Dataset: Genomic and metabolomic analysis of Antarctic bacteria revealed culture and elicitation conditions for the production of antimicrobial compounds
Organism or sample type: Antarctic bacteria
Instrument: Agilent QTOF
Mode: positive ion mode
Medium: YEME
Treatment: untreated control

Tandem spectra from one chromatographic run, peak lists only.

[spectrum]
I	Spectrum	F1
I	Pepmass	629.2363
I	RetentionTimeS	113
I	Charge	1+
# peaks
154.0826, 19
281.1008, 13
287.1544, 9
359.1912, 7
451.3197, 6
456.2989, 14
467.5376, 6
525.2025, 7
554.3145, 7
629.2375, 100

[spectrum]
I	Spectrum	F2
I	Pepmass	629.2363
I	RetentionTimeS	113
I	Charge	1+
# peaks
195.0633, 54
267.0776, 100
267.1022, 36
281.0963, 34
299.1060, 82
300.1090, 35
353.1157, 87
525.1888, 31
538.2648, 30
571.1118, 39

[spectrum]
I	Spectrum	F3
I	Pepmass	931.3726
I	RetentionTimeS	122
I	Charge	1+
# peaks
112.1128, 11
363.1598, 2
557.2239, 3
926.0504, 1
926.5765, 2
931.3698, 100

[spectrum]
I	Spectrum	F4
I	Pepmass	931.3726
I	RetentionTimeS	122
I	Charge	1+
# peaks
226.0703, 3
242.0729, 9
300.1180, 4
387.3091, 6
398.1486, 3
471.1982, 4
483.1702, 4
569.2137, 6
845.1336, 6
931.3760, 100

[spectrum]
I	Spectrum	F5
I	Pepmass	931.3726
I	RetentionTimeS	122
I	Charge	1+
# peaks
277.1177, 25
367.1427, 15
385.1339, 15
421.0682, 17
483.1840, 19
557.2151, 14
643.2380, 29
655.2676, 13
871.3602, 18
931.3669, 100

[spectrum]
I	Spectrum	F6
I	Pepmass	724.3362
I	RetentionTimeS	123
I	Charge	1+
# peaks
69.0383, 6
155.0780, 7
241.1107, 4
345.1635, 8
431.1995, 8
449.2007, 5
621.2798, 8
707.3220, 16
708.3179, 9
724.3448, 100

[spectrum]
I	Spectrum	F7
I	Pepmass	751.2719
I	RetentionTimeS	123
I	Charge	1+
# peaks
155.0735, 6
321.0926, 7
360.1815, 4
364.1963, 3
389.1223, 5
407.1282, 5
493.1675, 14
494.1732, 6
649.2291, 5
751.2772, 100

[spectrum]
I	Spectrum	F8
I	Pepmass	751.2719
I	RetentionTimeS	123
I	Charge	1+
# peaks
131.0132, 25
217.0509, 52
235.0637, 55
303.0870, 70
321.0930, 55
389.1219, 100
407.1372, 53
408.1381, 25
409.1330, 19
493.1674, 44

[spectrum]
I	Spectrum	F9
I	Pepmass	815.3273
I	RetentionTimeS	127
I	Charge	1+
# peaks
401.3383, 1
815.3334, 100

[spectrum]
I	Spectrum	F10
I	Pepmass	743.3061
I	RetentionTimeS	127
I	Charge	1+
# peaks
264.9414, 1
281.3522, 1
325.2660, 3
367.1295, 1
385.1422, 3
467.1911, 2
673.8597, 1
712.6288, 2
738.8000, 1
743.3107, 100

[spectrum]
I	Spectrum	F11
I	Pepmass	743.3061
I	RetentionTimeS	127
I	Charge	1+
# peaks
157.1140, 2
295.1233, 4
311.2533, 4
324.2877, 6
367.1315, 2
397.2657, 3
468.1782, 4
486.1927, 5
640.2513, 4
743.3108, 100

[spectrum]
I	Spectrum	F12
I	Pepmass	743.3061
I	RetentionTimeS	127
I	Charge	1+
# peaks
281.0908, 60
367.1407, 33
381.1483, 30
385.1437, 32
399.1566, 28
453.1672, 48
467.1794, 59
471.1848, 61
485.1940, 33
743.3036, 100
